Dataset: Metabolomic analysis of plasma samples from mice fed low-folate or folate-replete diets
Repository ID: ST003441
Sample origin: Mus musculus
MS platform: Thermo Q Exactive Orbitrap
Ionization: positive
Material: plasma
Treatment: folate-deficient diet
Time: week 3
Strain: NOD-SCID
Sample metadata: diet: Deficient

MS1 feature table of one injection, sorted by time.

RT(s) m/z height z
1658 1090.038 9.4e4 -
1658 1092.406 1.3e5 -
1658 1097.029 1.1e5 -
1658 1063.088 8.0e4 -
1658 1067.501 9.1e4 -
1658 1035.053 1.0e5 -
1658 1060.392 8.7e4 -
1658 1042.339 8.2e4 -
1659 1063.920 9.5e4 -
1659 1075.208 7.2e4 -
1659 1090.163 9.0e4 1
1659 1037.740 8.2e4 -
1659 1081.509 8.0e4 -
1659 1072.853 7.3e4 -
1660 1092.156 1.6e5 -
1660 1075.130 7.9e4 -
1660 1084.031 7.9e4 -
1660 1023.136 7.7e4 -
1661 1035.163 8.7e4 -
1661 1092.285 7.3e4 -
1662 1071.752 7.4e4 -
1665 1037.646 8.4e4 -
1669 1082.499 7.6e4 -
